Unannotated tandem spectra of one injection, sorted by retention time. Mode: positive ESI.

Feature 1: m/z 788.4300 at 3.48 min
over 33%: m/z 769.405, 770.431
8 to 33%: m/z 451.370, 698.237, 713.420, 743.453, 744.453, 751.411, 771.447, 778.251

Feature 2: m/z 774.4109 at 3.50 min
over 33%: m/z 755.424, 756.408
8 to 33%: m/z 588.471, 589.462, 608.485, 684.467, 699.424, 729.484, 757.512, 764.281

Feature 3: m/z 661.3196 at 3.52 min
over 33%: m/z 358.233, 429.286, 484.214, 501.301, 518.284, 555.248, 572.238
8 to 33%: m/z 483.237, 643.329, 644.253

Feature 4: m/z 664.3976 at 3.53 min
over 33%: m/z 574.328, 575.330, 645.306, 646.399
8 to 33%: m/z 431.309, 486.274, 503.273, 520.273, 557.277, 647.378

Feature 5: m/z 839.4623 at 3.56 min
over 33%: m/z 818.442, 819.465
8 to 33%: m/z 788.457, 792.563, 793.543, 794.576, 800.486, 808.519, 820.501, 827.245

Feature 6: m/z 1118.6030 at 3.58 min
over 33%: m/z 894.427, 1082.570, 1100.605
8 to 33%: m/z 743.515, 858.420, 876.471, 1083.553, 1089.588, 1099.698, 1101.550

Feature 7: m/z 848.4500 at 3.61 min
over 33%: m/z 662.365, 799.481, 819.544, 829.490, 830.493
8 to 33%: m/z 661.387, 758.370, 800.520, 820.544, 831.495

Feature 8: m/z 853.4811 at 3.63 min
over 33%: m/z 414.226, 834.521, 835.481
8 to 33%: m/z 667.453, 669.345, 808.320, 824.372, 833.750, 836.467, 843.013

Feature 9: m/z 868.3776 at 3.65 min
over 33%: m/z 683.393
8 to 33%: m/z 684.391, 797.426
up to 8%: m/z 612.358, 751.399, 798.420, 848.613, 849.486, 850.432, 851.417

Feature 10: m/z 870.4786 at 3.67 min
over 33%: m/z 684.376
8 to 33%: m/z 683.391, 685.377, 798.427, 851.445, 852.410
up to 8%: m/z 613.413, 752.413, 780.411, 799.417

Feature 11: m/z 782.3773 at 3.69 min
over 33%: m/z 534.366, 606.362, 738.392, 764.443
8 to 33%: m/z 509.378, 607.401, 679.412, 707.378, 725.381, 765.440

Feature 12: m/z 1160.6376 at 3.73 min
over 33%: m/z 894.440, 895.440, 908.470, 1142.594, 1143.585
8 to 33%: m/z 858.463, 876.483, 909.491, 1125.630, 1144.583

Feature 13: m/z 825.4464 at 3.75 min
over 33%: m/z 323.298, 324.317, 804.471, 805.457
8 to 33%: m/z 322.284, 351.183, 352.244, 778.495, 792.509, 806.448

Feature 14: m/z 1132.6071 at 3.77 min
over 33%: m/z 895.479, 896.457, 897.463, 898.440, 1116.567, 1117.565
8 to 33%: m/z 878.442, 1098.580, 1099.580, 1118.569

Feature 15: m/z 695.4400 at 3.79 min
over 33%: m/z 650.443, 676.382, 677.382, 678.361, 685.103
8 to 33%: m/z 503.274, 605.373, 649.536, 651.399, 679.389

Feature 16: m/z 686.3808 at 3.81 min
over 33%: m/z 597.416, 668.416, 669.418
8 to 33%: m/z 331.184, 447.352, 598.427, 638.436, 639.462, 667.321
up to 8%: m/z 358.277

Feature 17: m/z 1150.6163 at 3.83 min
over 33%: m/z 818.383, 846.370, 912.461, 913.466
8 to 33%: m/z 819.437, 823.366, 847.406, 914.469, 1132.587, 1133.599

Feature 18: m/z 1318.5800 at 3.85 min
over 33%: m/z 868.410, 1298.576, 1299.616, 1300.606
8 to 33%: m/z 1078.494, 1133.506, 1140.623, 1272.612, 1280.614, 1281.602

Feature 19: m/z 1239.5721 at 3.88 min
over 33%: m/z 984.496, 985.452, 986.459, 1000.469, 1219.629, 1220.596, 1221.585
8 to 33%: m/z 999.458, 1222.709, 1237.812

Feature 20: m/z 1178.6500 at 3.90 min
over 33%: m/z 910.461, 912.454, 926.472, 940.457, 1158.623, 1159.603, 1160.597
8 to 33%: m/z 832.459, 846.485, 874.438

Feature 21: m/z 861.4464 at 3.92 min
over 33%: m/z 813.542, 833.575, 843.524, 844.522
8 to 33%: m/z 814.556, 815.545, 832.816, 834.543, 835.525, 845.517

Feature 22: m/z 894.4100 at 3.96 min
over 33%: m/z 858.480, 875.452, 876.462, 877.464
8 to 33%: m/z 295.237, 620.381, 743.400, 849.539, 859.395, 874.460

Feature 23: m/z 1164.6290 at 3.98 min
over 33%: m/z 912.425, 926.453, 927.457
8 to 33%: m/z 818.374, 832.433, 846.387, 860.391, 913.458, 1146.580, 1147.600

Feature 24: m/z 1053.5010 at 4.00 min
over 33%: m/z 1034.422, 1035.461, 1036.525
8 to 33%: m/z 603.405, 875.408, 1009.575, 1010.567, 1017.467, 1025.592, 1051.856

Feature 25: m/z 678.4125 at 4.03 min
over 33%: m/z 527.203, 591.348, 662.348, 663.355, 664.402
8 to 33%: m/z 593.391, 636.386, 637.322, 671.061, 672.211

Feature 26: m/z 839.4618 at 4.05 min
over 33%: m/z 742.453, 743.444, 815.521, 816.523, 824.425, 825.527, 826.488
8 to 33%: m/z 647.305, 648.314, 798.534

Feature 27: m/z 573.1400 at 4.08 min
over 33%: m/z 429.265, 554.296, 555.249
8 to 33%: m/z 430.270, 447.774, 460.133, 556.223, 563.074, 564.006, 564.844

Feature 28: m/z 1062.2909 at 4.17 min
over 33%: m/z 884.383, 1043.628
8 to 33%: m/z 685.314, 686.432, 724.227, 866.374, 964.195, 1017.405, 1042.882, 1044.521

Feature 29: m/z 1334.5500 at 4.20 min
over 33%: m/z 1314.623, 1315.655
8 to 33%: m/z 884.422, 1094.526, 1156.554, 1288.647, 1289.723, 1296.661, 1300.434, 1316.663

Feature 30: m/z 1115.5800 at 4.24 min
over 33%: m/z 1096.591, 1097.598
8 to 33%: m/z 858.456, 859.411, 876.494, 877.611, 1071.719, 1078.536, 1082.288, 1093.367

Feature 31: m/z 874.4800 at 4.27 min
over 33%: m/z 855.505, 856.483, 857.504
8 to 33%: m/z 685.380, 827.542, 829.467, 838.401, 839.455, 845.434, 847.537

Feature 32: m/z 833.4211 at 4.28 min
over 33%: m/z 805.512, 815.451
8 to 33%: m/z 647.323, 785.476, 787.431, 803.508, 814.391
up to 8%: m/z 797.437, 804.655, 816.464

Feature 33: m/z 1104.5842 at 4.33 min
over 33%: m/z 865.359, 894.437, 1085.518, 1086.575
8 to 33%: m/z 789.392, 858.436, 888.440, 903.441, 1068.479, 1087.539

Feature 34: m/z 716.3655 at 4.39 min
over 33%: m/z 625.508, 696.478, 697.483, 698.426, 699.419
8 to 33%: m/z 626.574, 627.415, 666.470, 668.446, 686.468

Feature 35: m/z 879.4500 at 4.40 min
over 33%: m/z 606.374, 829.469, 849.475, 859.444, 860.486, 861.461
8 to 33%: m/z 295.200, 830.490, 834.535, 848.474

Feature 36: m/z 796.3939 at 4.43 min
over 33%: m/z 548.387, 620.413, 621.382, 752.434, 753.425, 778.424, 779.468
8 to 33%: m/z 549.430, 612.322, 693.488

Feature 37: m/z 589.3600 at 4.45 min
over 33%: m/z 280.269, 430.276, 439.414, 570.316, 571.332, 579.149
8 to 33%: m/z 408.229, 454.997, 469.652, 572.349

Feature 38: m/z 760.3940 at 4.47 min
over 33%: m/z 743.421
8 to 33%: m/z 457.193, 672.362, 686.412, 725.373, 744.451
up to 8%: m/z 585.333, 685.746, 717.415, 718.394

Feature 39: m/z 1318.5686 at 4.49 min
over 33%: m/z 868.433, 869.438, 1046.147
8 to 33%: m/z 1047.124, 1140.600, 1141.600, 1300.813, 1301.711, 1302.669
up to 8%: m/z 948.263

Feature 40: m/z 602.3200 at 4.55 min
over 33%: m/z 248.097, 355.160, 469.231, 474.688, 482.684, 583.302, 584.344, 585.269, 592.058, 593.094

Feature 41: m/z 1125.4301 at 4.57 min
over 33%: m/z 1083.862, 1123.789
8 to 33%: m/z 899.463, 1105.479, 1106.551, 1107.555
up to 8%: m/z 748.330, 791.489, 1084.910, 1092.011

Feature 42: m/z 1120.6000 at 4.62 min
over 33%: m/z 894.450, 895.432, 1082.622, 1083.603, 1084.568, 1100.589, 1101.567, 1102.557
8 to 33%: m/z 896.426, 1090.593

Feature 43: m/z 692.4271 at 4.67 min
over 33%: m/z 673.319, 674.323
8 to 33%: m/z 593.243, 646.613, 647.427, 648.353, 655.343, 675.313, 682.107, 683.113

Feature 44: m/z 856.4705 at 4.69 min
over 33%: m/z 686.336, 725.241, 839.426, 841.494
8 to 33%: m/z 502.259, 503.285, 685.313, 743.301, 831.484, 840.391

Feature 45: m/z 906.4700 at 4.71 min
over 33%: m/z 634.359, 743.322
8 to 33%: m/z 295.211, 562.376, 862.525, 886.592, 887.498, 888.518, 889.517, 904.640

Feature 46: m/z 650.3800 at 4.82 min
over 33%: m/z 519.327, 561.371, 631.390, 632.382
8 to 33%: m/z 404.281, 438.057, 605.351, 633.403, 640.088, 641.076

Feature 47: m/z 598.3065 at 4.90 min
over 33%: m/z 579.332, 580.244
8 to 33%: m/z 369.105, 397.324, 465.943, 527.179, 562.261, 581.279, 588.188, 589.191

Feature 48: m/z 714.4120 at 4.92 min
over 33%: m/z 625.489, 696.451, 697.462
8 to 33%: m/z 331.158, 475.426, 626.446, 666.455, 695.422
up to 8%: m/z 607.369, 667.483

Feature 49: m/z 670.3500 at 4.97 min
over 33%: m/z 390.185, 505.238, 651.397, 652.364, 653.360
8 to 33%: m/z 484.264, 539.283, 598.390, 599.401, 660.056

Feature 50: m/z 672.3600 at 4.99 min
over 33%: m/z 653.340, 654.432
8 to 33%: m/z 433.285, 583.399, 584.394, 598.373, 599.390, 601.390, 624.430, 655.423

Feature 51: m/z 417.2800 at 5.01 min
over 33%: m/z 385.176, 399.280
8 to 33%: m/z 285.156, 398.455
up to 8%: m/z 266.215, 303.196, 384.112, 386.192, 400.192, 408.344

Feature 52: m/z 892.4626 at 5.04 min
over 33%: m/z 295.230, 620.412, 848.531, 872.558, 873.515, 874.546, 875.491, 890.612
8 to 33%: m/z 548.396, 843.531

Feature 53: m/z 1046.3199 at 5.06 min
over 33%: m/z 868.463
8 to 33%: m/z 1027.559, 1028.429
up to 8%: m/z 850.453, 861.336, 948.324, 1003.699, 1026.834, 1029.456, 1044.752

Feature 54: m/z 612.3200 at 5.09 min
over 33%: m/z 593.372, 594.365
8 to 33%: m/z 523.279, 541.295, 567.396, 568.400, 576.366, 595.344, 602.128, 603.095

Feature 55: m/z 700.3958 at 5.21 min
over 33%: m/z 611.417, 612.442, 682.484, 683.470, 684.461
8 to 33%: m/z 461.405, 462.406, 613.426, 652.472, 653.470

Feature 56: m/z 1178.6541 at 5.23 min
over 33%: m/z 912.477, 926.402, 927.437, 940.479, 1160.610, 1161.651
8 to 33%: m/z 832.383, 860.371, 913.458, 941.419

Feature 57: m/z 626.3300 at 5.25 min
over 33%: m/z 492.324, 581.393, 607.316, 608.355
8 to 33%: m/z 440.343, 493.326, 510.380, 555.338, 580.466, 609.334

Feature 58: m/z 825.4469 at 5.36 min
over 33%: m/z 321.316, 323.314, 324.385, 803.472, 804.474
8 to 33%: m/z 280.264, 351.193, 791.409, 792.457, 802.414

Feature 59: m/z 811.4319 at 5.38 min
over 33%: m/z 626.376, 627.373, 636.381, 768.480, 785.543, 794.422, 795.433
8 to 33%: m/z 737.348, 767.594, 796.452

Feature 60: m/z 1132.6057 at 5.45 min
over 33%: m/z 877.465, 891.465, 1111.641, 1112.588
8 to 33%: m/z 948.625, 1086.722, 1093.624, 1110.997, 1113.724, 1128.880

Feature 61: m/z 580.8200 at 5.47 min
over 33%: m/z 447.751, 460.562, 561.629, 562.416, 563.298, 570.713, 571.905
8 to 33%: m/z 454.905, 467.537, 566.940

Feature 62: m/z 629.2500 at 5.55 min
over 33%: m/z 610.377, 611.374, 619.152
8 to 33%: m/z 466.387, 501.551, 539.341, 564.458, 584.475, 612.396, 620.140

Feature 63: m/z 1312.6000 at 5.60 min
over 33%: m/z 1256.615, 1292.582, 1293.587, 1294.607
8 to 33%: m/z 846.384, 1148.561, 1258.647, 1274.536, 1275.617, 1279.409

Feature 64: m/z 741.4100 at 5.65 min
over 33%: m/z 722.411, 723.448
8 to 33%: m/z 555.253, 568.444, 650.390, 669.293, 724.441
up to 8%: m/z 651.423, 652.417, 731.390

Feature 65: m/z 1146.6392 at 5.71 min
over 33%: m/z 1108.622, 1109.557, 1125.540, 1126.577, 1127.547
8 to 33%: m/z 892.431, 906.437, 1107.847, 1115.556, 1124.663

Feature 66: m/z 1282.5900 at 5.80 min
over 33%: m/z 1226.572, 1262.551, 1263.571, 1264.587
8 to 33%: m/z 1033.462, 1042.472, 1051.589, 1244.648, 1245.563, 1248.663

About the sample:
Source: Streptomyces roseosporus
MS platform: LTQ FT
Method: LTQ FT, data-dependent acquisition, FTMS1 ITMS2
Project: Streptomyces roseosporus
Repository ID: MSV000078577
